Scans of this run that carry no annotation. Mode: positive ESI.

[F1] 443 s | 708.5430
# mz,int
212.203,0.05
213.200,0.05
240.160,0.06
258.182,0.05
333.652,0.07
348.289,0.21
382.271,1.00
383.273,0.33
384.279,0.10
471.147,0.06

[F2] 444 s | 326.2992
# mz,int
86.987,0.06
111.077,0.04
149.135,0.04
165.171,0.07
182.150,0.04
294.279,1.00
295.286,0.15
296.293,0.05
320.942,0.04
324.260,0.06

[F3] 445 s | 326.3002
# mz,int
119.088,0.06
182.151,0.03
184.170,0.05
189.160,0.03
207.172,0.04
285.280,0.06
294.279,1.00
295.284,0.20
296.282,0.03
326.305,0.10

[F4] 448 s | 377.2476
# mz,int
97.014,0.12
133.092,0.16
135.054,0.12
195.900,0.15
204.913,0.17
215.143,0.13
301.219,0.16
333.758,0.12
357.168,0.12
375.244,1.00

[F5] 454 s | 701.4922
# mz,int
226.951,0.83
234.183,0.40
243.940,0.54
279.119,0.88
280.126,0.86
370.279,0.42
445.218,0.38
490.312,1.00
491.321,0.78
698.425,0.42

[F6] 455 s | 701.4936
# mz,int
226.951,0.47
234.182,0.22
235.188,0.44
279.120,0.75
348.278,0.33
358.097,0.24
420.289,0.25
490.315,1.00
491.319,0.26
699.469,0.27

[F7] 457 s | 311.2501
# mz,int
240.107,0.07
242.290,0.06
248.893,0.07
271.050,0.09
308.726,0.07
309.131,0.29
309.205,0.15
309.255,0.07
309.328,0.06
311.252,1.00

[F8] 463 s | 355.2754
# mz,int
156.108,0.24
212.199,1.00
213.212,0.29
215.184,0.24
217.055,0.24
220.933,0.50
227.123,0.31
269.138,0.27
313.289,0.29
331.309,0.35

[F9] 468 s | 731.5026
# mz,int
309.128,0.26
360.248,0.14
362.266,0.09
374.299,0.18
376.330,0.09
392.307,0.23
445.175,0.16
520.324,0.23
521.333,0.32
731.513,1.00

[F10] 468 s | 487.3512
# mz,int
140.067,0.91
166.090,0.96
174.082,1.00
202.127,0.87
226.169,0.82
269.963,0.96
294.172,0.98
354.022,0.84
369.271,1.00
442.186,0.87

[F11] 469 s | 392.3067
# mz,int
164.104,0.10
178.120,0.09
220.168,0.20
221.175,1.00
222.181,0.17
236.161,0.20
250.178,0.72
290.209,0.10
374.303,0.54
375.307,0.20

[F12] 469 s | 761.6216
# mz,int
221.175,0.06
236.159,0.09
250.180,0.09
262.176,0.11
310.302,0.07
374.301,0.15
392.312,1.00
393.317,0.29
394.318,0.07
545.135,0.06

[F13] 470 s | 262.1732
# mz,int
133.097,0.83
145.103,0.73
149.098,0.91
200.114,0.83
200.946,1.00
201.776,0.83
202.991,0.77
244.165,0.70
257.226,0.87
260.279,0.91

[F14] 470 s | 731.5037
# mz,int
234.185,0.24
262.178,0.17
281.135,0.17
309.127,0.44
362.264,0.17
374.304,0.28
392.314,0.18
520.324,1.00
521.338,0.31
703.524,0.24

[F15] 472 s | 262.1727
# mz,int
90.980,0.34
95.087,0.32
105.073,0.33
107.086,0.33
181.054,0.36
184.028,0.34
205.194,1.00
207.132,0.32
229.194,0.49
247.210,0.80

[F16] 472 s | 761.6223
# mz,int
236.164,0.06
262.177,0.57
263.182,0.10
349.952,0.06
374.300,0.10
392.314,1.00
393.317,0.22
395.284,0.06
408.307,0.09
738.959,0.06

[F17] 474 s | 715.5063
# mz,int
234.184,0.14
262.175,0.13
293.134,0.65
294.140,0.17
308.920,0.14
392.311,0.24
504.329,1.00
505.326,0.51
670.003,0.15
683.278,0.15

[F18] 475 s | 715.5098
# mz,int
234.185,0.07
262.176,0.03
293.134,0.43
294.142,0.13
376.244,0.06
504.328,1.00
505.332,0.30
506.340,0.09
555.370,0.03
712.691,0.03

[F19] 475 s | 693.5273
# mz,int
128.103,0.11
142.124,0.17
156.140,0.23
163.149,0.08
189.131,0.12
212.200,1.00
213.206,0.24
482.349,0.37
483.348,0.09
691.478,0.16

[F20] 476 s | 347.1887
# mz,int
102.869,0.08
128.108,0.21
142.123,0.14
143.127,0.07
156.139,0.20
212.201,1.00
213.204,0.32
213.924,0.09
235.139,0.09
347.193,0.11

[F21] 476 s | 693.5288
# mz,int
128.108,0.07
142.123,0.18
156.137,0.20
163.145,0.11
181.156,0.08
212.201,1.00
213.204,0.20
464.346,0.08
482.348,0.73
483.354,0.24

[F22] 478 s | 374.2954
# mz,int
138.088,0.81
156.105,1.00
174.110,0.81
184.925,0.85
201.084,0.94
207.029,0.81
212.199,0.77
234.195,0.79
281.884,0.85
335.046,0.79

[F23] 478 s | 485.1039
# mz,int
186.915,0.03
207.848,0.03
237.113,0.03
279.192,0.06
330.120,0.03
431.218,0.03
445.901,0.04
446.225,0.03
483.360,0.04
485.111,1.00

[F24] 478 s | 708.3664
# mz,int
237.114,0.64
359.148,0.73
385.160,0.77
394.213,0.67
449.818,0.64
453.198,0.69
494.263,1.00
496.230,0.70
546.376,0.81
609.314,0.69

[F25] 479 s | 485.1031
# mz,int
212.068,0.96
234.177,0.63
243.155,0.71
266.121,0.63
348.204,0.63
350.887,0.69
371.270,0.67
392.906,0.64
482.306,1.00
483.366,0.71

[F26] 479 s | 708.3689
# mz,int
207.163,0.32
264.102,0.35
385.160,0.44
385.235,0.33
403.287,0.31
494.261,0.48
496.230,0.75
609.316,1.00
662.358,0.41
705.483,0.38

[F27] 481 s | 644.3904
# mz,int
234.181,0.28
286.142,1.00
287.141,0.23
288.917,0.23
336.258,0.27
392.316,0.31
394.259,0.43
441.902,0.25
497.336,0.37
511.317,0.30

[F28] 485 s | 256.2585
# mz,int
97.069,0.84
127.836,0.67
141.158,1.00
147.963,0.84
179.179,0.86
220.896,0.76
225.015,0.74
231.053,0.81
232.062,0.91
233.921,0.79

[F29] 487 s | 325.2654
# mz,int
107.969,0.48
152.012,0.60
168.989,0.48
235.942,0.50
285.283,0.81
286.311,1.00
294.283,0.55
323.203,0.63
323.230,0.55
323.361,0.54

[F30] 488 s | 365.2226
# mz,int
158.963,0.50
167.036,0.29
261.208,0.26
279.192,1.00
280.194,0.46
286.312,0.34
321.202,0.96
362.264,0.30
363.207,0.59
363.248,0.26

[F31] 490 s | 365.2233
# mz,int
158.964,0.06
261.185,0.23
262.184,0.04
279.194,0.73
280.194,0.06
305.208,0.05
321.205,1.00
322.208,0.13
323.216,0.06
363.220,0.05

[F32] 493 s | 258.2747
# mz,int
57.052,0.30
123.112,0.30
125.103,0.41
147.114,0.28
188.989,0.27
203.862,0.30
228.158,0.35
233.063,0.28
256.258,1.00
256.298,0.69

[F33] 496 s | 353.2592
# mz,int
135.121,0.52
172.100,0.59
202.212,0.52
210.184,0.55
211.179,0.55
228.189,0.52
231.926,0.77
333.303,0.59
335.296,1.00
350.761,0.55

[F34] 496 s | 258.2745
# mz,int
97.100,0.52
112.122,0.51
135.118,0.60
146.071,0.49
210.012,0.69
213.005,0.55
215.201,0.51
240.278,0.55
256.117,0.53
256.298,1.00

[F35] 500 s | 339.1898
# mz,int
140.107,0.34
158.113,0.37
279.193,1.00
281.895,0.32
298.012,0.37
320.229,0.42
335.312,0.36
337.151,0.32

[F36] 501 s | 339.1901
# mz,int
140.107,0.08
158.114,0.02
259.125,0.02
279.193,0.19
291.074,0.03
296.861,0.03
301.848,0.02
308.237,0.03
309.184,0.02
339.195,1.00

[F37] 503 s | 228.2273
# mz,int
114.133,0.27
125.095,0.28
131.003,0.53
158.967,0.48
163.942,0.29
175.147,0.32
186.957,0.36
205.951,0.27
210.221,1.00
226.164,0.29

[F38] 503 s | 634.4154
# mz,int
125.055,0.38
226.954,0.58
344.212,0.40
361.236,0.88
376.230,0.40
405.226,0.96
405.284,0.38
406.228,0.43
423.238,1.00
424.235,0.84

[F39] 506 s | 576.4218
# mz,int
188.101,0.40
226.957,0.57
252.157,1.00
253.157,0.35
311.711,0.37
365.238,0.42
463.354,0.97
500.756,0.32
534.869,0.33
574.390,0.60

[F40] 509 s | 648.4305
# mz,int
133.069,0.12
212.198,0.14
221.160,0.12
226.951,0.16
279.194,0.16
392.240,0.15
437.244,0.22
438.256,0.14
646.426,0.24
648.439,1.00

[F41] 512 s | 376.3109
# mz,int
174.943,0.82
217.118,0.75
239.140,0.79
263.146,0.89
279.198,0.81
288.924,0.81
308.905,0.96
335.261,0.74
344.862,0.74
374.230,1.00

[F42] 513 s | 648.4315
# mz,int
234.182,0.26
295.752,0.11
321.135,0.12
375.252,0.48
376.247,0.30
419.240,0.51
420.243,0.24
437.250,1.00
438.255,0.40
560.400,0.13

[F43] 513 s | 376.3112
# mz,int
121.062,0.70
193.085,1.00
374.167,0.84
374.222,0.84

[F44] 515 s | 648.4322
# mz,int
226.951,0.30
375.248,0.91
376.244,0.30
394.206,0.32
419.242,0.92
420.247,0.51
430.921,0.32
437.253,1.00
438.251,0.55
577.854,0.32

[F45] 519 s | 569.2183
# mz,int
158.965,0.47
212.206,0.76
226.950,1.00
294.877,0.45
362.926,0.50
401.293,0.52
434.316,0.41
442.287,0.50
499.923,0.37
536.324,0.40

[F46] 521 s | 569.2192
# mz,int
145.046,0.36
212.203,0.70
226.951,1.00
301.203,0.39
360.261,0.48
361.262,0.39
362.927,0.48
430.916,0.49
443.306,0.38
567.343,0.38

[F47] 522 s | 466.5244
# mz,int
46.995,0.74
156.140,0.69
353.268,1.00
357.239,0.65
382.205,0.68
385.162,0.65
413.484,0.66
423.245,0.76
424.262,0.76
464.896,0.77

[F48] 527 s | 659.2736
# mz,int
139.108,0.53
173.130,0.46
226.950,1.00
312.889,0.60
386.871,0.46
407.134,0.51
490.335,0.46
492.263,0.48
552.227,0.48
586.816,0.47

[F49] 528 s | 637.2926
# mz,int
147.118,0.37
239.045,0.21
337.022,1.00
338.024,0.23
393.088,0.85
469.115,0.23
525.186,0.58
526.182,0.36
581.246,0.94
582.239,0.33

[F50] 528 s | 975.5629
# mz,int
226.952,0.17
234.077,0.08
339.288,0.12
447.337,0.09
659.289,1.00
659.362,0.09
660.293,0.62
661.293,0.13
681.802,0.09
975.556,0.14

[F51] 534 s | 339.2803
# mz,int
114.093,0.74
125.130,0.66
141.127,0.69
143.070,0.63
158.120,0.84
262.908,0.79
270.893,0.81
301.016,0.79
321.331,0.90
337.685,1.00

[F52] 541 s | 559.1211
# mz,int
191.140,0.66
212.206,0.70
255.133,0.69
301.209,0.70
373.129,0.77
374.107,0.70
437.224,0.69
546.280,0.81
547.895,0.64
556.869,1.00

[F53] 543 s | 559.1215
# mz,int
137.066,0.29
212.204,0.23
269.150,0.23
289.928,0.24
301.212,1.00
302.214,0.63
357.070,0.31
440.835,0.23
443.313,0.24
525.334,0.30

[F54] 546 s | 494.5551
# mz,int
181.204,0.30
220.938,0.37
226.952,0.78
256.292,0.33
288.919,1.00
299.119,0.31
362.924,0.30
362.948,0.38
422.263,0.33
492.540,0.50

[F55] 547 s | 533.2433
# mz,int
111.117,0.48
195.081,0.52
226.955,0.67
242.929,0.53
277.133,0.57
498.913,0.48
500.223,0.76
514.229,0.61
515.243,1.00
530.421,0.72

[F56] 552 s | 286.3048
# mz,int
183.958,0.03
220.935,0.04
222.079,0.03
245.894,0.04
252.160,0.04
259.155,0.04
265.042,0.04
284.132,0.05
284.253,0.04
284.295,1.00

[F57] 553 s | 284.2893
# mz,int
48.912,0.87
103.099,1.00
195.181,0.95
216.268,0.82
240.228,0.88
242.104,0.88
250.163,0.85
265.184,0.78
268.306,0.78
268.331,0.72

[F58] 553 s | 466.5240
# mz,int
159.963,0.71
184.890,0.95
214.253,1.00
242.283,0.66
243.292,0.77
311.008,0.75
328.001,0.77
411.180,0.66
423.245,0.66
464.384,0.89

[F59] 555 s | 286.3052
# mz,int
158.191,0.02
167.141,0.03
188.920,0.02
218.919,0.03
220.936,0.07
249.191,0.03
268.303,0.05
284.294,0.58
284.331,0.06
286.309,1.00

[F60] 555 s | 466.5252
# mz,int
181.155,0.73
185.969,0.81
207.137,1.00
243.301,0.81
268.262,0.77
270.320,0.69
353.310,0.89
443.157,0.74
463.342,0.98
464.349,1.00

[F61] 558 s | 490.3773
# mz,int
187.084,0.31
212.202,0.34
226.949,0.53
234.184,0.77
235.181,0.46
279.193,1.00
288.921,0.49
336.137,0.35
487.345,0.32
488.408,0.31

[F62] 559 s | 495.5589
# mz,int
218.940,0.54
220.935,0.46
221.916,0.46
226.953,0.62
288.920,1.00
381.297,0.46
492.376,0.47
492.470,0.47
493.337,0.53
493.474,0.58

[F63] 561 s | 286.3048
# mz,int
162.004,0.56
172.032,0.61
284.300,1.00

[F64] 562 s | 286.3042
# mz,int
107.090,0.19
189.008,0.22
208.134,0.18
220.935,0.50
225.850,0.19
236.018,0.17
268.263,0.16
269.233,0.19
284.294,1.00
284.331,0.26

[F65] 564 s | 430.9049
# mz,int
105.075,0.11
158.967,0.14
226.951,1.00
401.312,0.08
411.360,0.09
413.998,0.11
428.195,0.09
428.336,0.18
429.274,0.09
429.311,0.12

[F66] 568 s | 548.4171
# mz,int
223.190,0.58
226.952,0.56
234.178,1.00
250.181,0.65
362.264,0.73
447.337,0.53
524.343,0.56
528.284,0.53
529.330,0.49
530.427,0.73

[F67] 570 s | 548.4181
# mz,int
166.095,0.10
234.180,0.21
250.181,0.10
306.198,0.09
446.317,0.18
456.828,0.08
523.990,0.08
524.331,0.12
545.418,0.09
548.425,1.00

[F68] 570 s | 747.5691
# mz,int
151.100,0.10
167.065,0.09
226.952,0.08
234.185,0.10
235.180,0.08
378.264,1.00
379.264,0.12
678.037,0.12
703.432,0.09
747.580,0.23

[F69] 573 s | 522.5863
# mz,int
306.912,0.67
316.231,0.78
409.245,0.66
428.350,0.78
432.082,0.69
453.163,0.67
489.273,0.75
519.354,1.00
519.822,0.70
520.582,0.85

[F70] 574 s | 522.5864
# mz,int
158.965,0.77
226.948,0.94
320.862,1.00
388.862,0.92
424.971,0.71
479.258,0.92
483.295,0.74
507.346,0.78
520.348,0.78
520.615,0.91

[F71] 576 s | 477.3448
# mz,int
228.956,0.85
239.036,0.96
333.230,0.96
348.304,0.94
363.236,0.87
405.296,0.85
439.323,1.00
453.367,0.77
474.250,0.71
475.331,0.94

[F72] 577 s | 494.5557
# mz,int
226.951,0.66
242.285,0.74
243.296,0.91
251.005,0.64
270.315,0.69
288.923,0.66
294.947,1.00
489.811,0.67
491.387,0.67
492.599,0.76

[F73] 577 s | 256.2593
# mz,int
97.100,0.51
109.104,0.71
119.046,0.49
121.967,0.64
128.953,0.49
132.111,0.58
173.974,0.59
215.888,0.74
243.050,1.00
252.028,0.71

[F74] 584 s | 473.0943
# mz,int
116.053,0.20
118.048,0.07
129.143,0.06
172.115,0.50
174.113,0.07
273.155,0.08
287.044,0.12
358.850,0.07
471.105,1.00
471.348,0.11

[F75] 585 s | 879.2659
# mz,int
116.054,0.04
172.118,0.17
268.027,0.06
286.036,0.10
471.105,1.00
472.109,0.25
473.103,0.60
474.113,0.09
475.096,0.14
476.083,0.04

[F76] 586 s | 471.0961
# mz,int
116.052,0.29
117.055,0.13
128.145,0.16
172.116,1.00
173.117,0.17
268.028,0.14
286.038,0.44
287.039,0.29
467.535,0.23
468.536,0.56

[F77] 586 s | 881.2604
# mz,int
116.052,0.09
172.115,0.28
226.958,0.06
286.040,0.05
471.106,1.00
472.105,0.22
473.103,0.82
474.106,0.23
475.101,0.17
477.089,0.05

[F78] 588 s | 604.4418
# mz,int
124.077,0.39
158.965,1.00
202.138,0.39
226.951,0.48
373.394,0.63
385.889,0.42
393.259,0.92
394.261,0.50
566.892,0.51
601.467,0.43

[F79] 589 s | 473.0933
# mz,int
116.053,0.10
128.143,0.06
158.963,0.04
172.115,0.23
226.952,0.05
286.038,0.12
288.038,0.06
395.166,0.04
471.106,1.00
471.333,0.12

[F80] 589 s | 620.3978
# mz,int
140.109,0.28
199.124,0.27
226.960,0.23
266.138,0.24
278.148,0.23
278.284,0.25
376.248,0.25
418.786,0.23
617.942,0.23
618.427,1.00

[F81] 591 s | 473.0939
# mz,int
116.053,0.05
117.056,0.03
172.117,0.18
173.125,0.05
286.039,0.06
288.034,0.04
388.839,0.03
471.108,1.00
471.327,0.13
471.371,0.04

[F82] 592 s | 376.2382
# mz,int
162.090,0.40
167.066,0.38
226.956,0.44
234.191,0.69
235.181,1.00
242.935,0.52
306.894,0.40
344.260,0.39
371.228,0.51
374.110,0.45

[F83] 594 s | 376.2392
# mz,int
107.080,0.63
174.003,0.64
234.185,0.74
235.202,0.67
242.892,0.61
242.916,0.60
253.201,0.81
260.894,1.00
293.282,0.61
369.680,0.63

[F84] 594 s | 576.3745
# mz,int
203.076,0.38
217.047,0.31
221.018,0.47
226.950,0.33
232.894,0.40
298.170,0.30
301.171,0.31
570.999,0.36
573.398,0.53
574.410,1.00

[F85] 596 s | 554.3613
# mz,int
271.030,0.08
456.844,0.07
483.185,0.08
529.330,0.07
543.407,0.07
544.884,0.07
551.426,0.07
552.393,0.13
552.595,0.07
554.369,1.00

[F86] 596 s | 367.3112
# mz,int
107.969,0.89
131.088,0.83
145.107,1.00
159.117,0.70
220.935,0.74
228.965,0.85
241.189,0.76
364.817,0.82
365.208,0.78
365.304,0.98

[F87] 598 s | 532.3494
# mz,int
158.964,0.79
166.089,0.87
226.951,1.00
448.765,0.72
463.133,0.72
473.405,0.80
476.437,0.72
489.819,0.74
496.835,0.67
530.375,0.72

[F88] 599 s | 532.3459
# mz,int
177.112,0.60
226.958,0.63
279.193,0.64
287.250,0.51
395.222,0.69
465.223,0.63
529.381,0.79
529.879,0.70
530.376,1.00
530.395,0.68

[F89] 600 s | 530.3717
# mz,int
191.101,0.61
226.952,0.61
233.137,0.61
236.164,0.57
336.293,0.58
390.241,0.62
465.217,1.00
518.874,0.56
521.859,0.70
528.544,0.64

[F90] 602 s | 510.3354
# mz,int
158.968,0.16
229.094,0.13
373.727,0.15
444.868,0.15
465.423,0.14
470.689,0.13
471.100,0.17
499.842,0.25
508.378,0.16
508.580,1.00

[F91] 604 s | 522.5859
# mz,int
184.886,0.60
320.863,1.00
336.841,0.45
388.845,0.81
456.844,0.50
519.346,0.46
519.388,0.47
519.830,0.46
520.311,0.46
520.586,0.95

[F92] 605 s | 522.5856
# mz,int
184.889,0.81
252.880,0.71
268.234,0.75
320.867,1.00
488.319,0.75
488.830,0.76
497.119,0.75
519.389,0.75
520.579,0.95
520.835,0.86

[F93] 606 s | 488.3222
# mz,int
210.110,0.73
351.193,0.68
351.701,0.56
354.888,0.59
464.831,0.63
477.346,1.00
477.855,0.65
485.335,0.89
485.806,0.60
486.296,0.61

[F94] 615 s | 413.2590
# mz,int
142.079,0.29
158.196,0.30
189.016,0.49
263.147,0.29
301.138,1.00
302.145,0.40
410.473,0.62
411.305,0.36
411.358,0.38
411.480,0.51

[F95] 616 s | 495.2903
# mz,int
128.147,0.43
149.098,0.35
173.019,0.34
195.164,0.35
226.952,1.00
414.300,0.33
457.128,0.37
492.260,0.37
492.560,0.54
493.554,0.40

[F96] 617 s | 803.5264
# mz,int
189.014,0.05
301.140,0.10
302.142,0.05
410.464,0.03
413.264,1.00
414.267,0.31
415.267,0.07

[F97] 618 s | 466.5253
# mz,int
128.954,0.02
149.025,0.01
212.200,0.01
226.950,0.02
242.282,0.03
249.907,0.01
276.149,0.01
358.747,0.01
463.392,0.01
466.532,1.00

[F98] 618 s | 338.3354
# mz,int
112.088,0.14
121.102,0.15
135.113,0.22
151.152,0.14
184.168,0.30
226.213,0.17
294.892,0.14
303.303,0.36
321.315,1.00
322.322,0.35

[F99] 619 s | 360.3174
# mz,int
109.097,0.36
146.069,0.31
158.966,1.00
159.969,0.34
195.062,0.31
226.958,0.61
233.122,0.34
245.156,0.31
303.130,0.30
358.229,0.31

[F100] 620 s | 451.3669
# mz,int
137.132,0.88
193.124,0.95
199.122,0.95
223.115,0.98
226.952,0.93
228.234,0.88
246.110,0.93
338.339,0.90
381.291,0.90
407.990,1.00

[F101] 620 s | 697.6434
# mz,int
226.953,0.10
243.939,0.03
360.253,0.04
360.324,1.00
361.258,0.04
361.326,0.24
362.328,0.10

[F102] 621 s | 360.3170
# mz,int
158.965,0.67
187.863,0.16
226.952,1.00
231.896,0.13
293.204,0.14
312.153,0.14
355.687,0.17
358.305,0.16
358.368,0.10

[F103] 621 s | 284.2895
# mz,int
98.097,0.60
135.053,0.65
180.049,0.67
212.245,0.60
252.745,0.62
261.894,0.80
266.249,0.80
266.275,1.00
267.300,0.90
268.266,0.62

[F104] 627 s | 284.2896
# mz,int
139.080,0.63
153.133,0.58
158.963,1.00
167.002,0.65
194.875,0.52
201.926,0.51
202.869,0.52
226.950,0.80
243.883,0.78
244.890,0.53

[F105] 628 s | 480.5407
# mz,int
203.047,0.63
243.286,0.67
277.906,0.67
295.229,0.63
302.918,0.76
341.203,0.68
347.273,0.71
413.266,1.00
424.692,0.67
477.351,0.72

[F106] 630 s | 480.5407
# mz,int
125.133,0.83
158.963,0.68
175.954,0.93
203.153,0.88
227.138,0.78
243.942,0.95
308.193,1.00
366.989,0.76
440.137,0.71
478.173,0.75

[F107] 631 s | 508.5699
# mz,int
123.044,0.48
226.954,0.72
235.129,0.57
246.123,0.49
306.899,1.00
307.180,0.48
319.205,0.51
414.785,0.62
469.814,0.44
475.322,0.63

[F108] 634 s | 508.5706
# mz,int
104.005,0.36
184.888,0.33
226.950,1.00
306.896,0.43
374.888,0.35
419.365,0.40
421.842,0.37
465.385,0.33
470.815,0.36
506.387,0.41

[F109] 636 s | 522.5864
# mz,int
148.065,0.38
252.875,0.68
270.313,0.48
320.865,0.82
326.879,0.41
388.850,0.99
488.355,0.51
519.351,0.47
520.326,0.47
520.580,1.00

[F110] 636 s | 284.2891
# mz,int
148.941,0.82
173.170,0.90
212.150,1.00
216.887,0.92
225.187,0.98
233.904,0.82
234.233,0.98
241.898,0.94
245.886,0.84
266.288,0.92

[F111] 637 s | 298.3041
# mz,int
116.012,0.68
173.072,0.51
184.888,1.00
185.885,0.51
226.961,0.44
252.882,0.40
255.131,0.59
257.160,0.61
268.103,0.59
268.185,0.58

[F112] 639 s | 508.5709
# mz,int
216.916,0.51
226.957,1.00
347.243,0.51
369.872,0.58
371.157,0.66
437.878,0.48
469.300,0.49
471.104,0.83
475.807,0.62
478.116,0.49

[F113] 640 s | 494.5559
# mz,int
226.951,0.47
270.244,0.21
271.245,0.20
357.204,0.11
362.922,0.15
381.298,0.11
469.796,0.12
487.813,0.13
492.402,1.00
492.553,0.38

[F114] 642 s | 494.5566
# mz,int
158.964,0.02
226.950,0.08
242.285,0.01
270.241,0.12
271.249,0.04
288.918,0.02
294.940,0.02
492.401,0.37
492.555,0.05
494.564,1.00

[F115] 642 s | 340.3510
# mz,int
95.088,0.54
140.103,1.00
185.172,0.55
252.871,0.46
270.316,0.54
298.321,0.54
314.217,0.46
321.311,0.82
338.186,0.60
338.342,0.68

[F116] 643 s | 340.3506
# mz,int
111.119,0.65
130.121,0.52
140.105,0.84
182.172,0.52
263.117,0.53
301.219,0.59
313.293,0.51
338.340,1.00

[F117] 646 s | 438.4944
# mz,int
135.007,0.96
175.004,0.90
187.154,0.94
226.954,0.85
248.114,0.85
270.071,0.85
302.183,1.00
320.905,0.90
386.736,1.00
436.186,0.81

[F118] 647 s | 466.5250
# mz,int
226.952,0.96
246.081,0.63
301.192,0.72
317.957,0.78
327.237,0.63
330.395,0.90
333.819,0.68
349.870,0.75
352.797,1.00
453.228,0.71

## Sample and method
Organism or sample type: Cyanobacteria
Acquired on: maXis
Preparation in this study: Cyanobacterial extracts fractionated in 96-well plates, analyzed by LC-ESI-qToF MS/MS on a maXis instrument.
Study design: A library of chromatographic fractions from cyanobacteria collections was profiled by LC-MS/MS for molecular networking and natural product discovery. Runs are plate-well fractions plus DMSO and solvent blanks; no treatment comparison is designed.
Sample: method: LC-ESI-qToF MS/MS, maXis
Study: Cyanobacteria
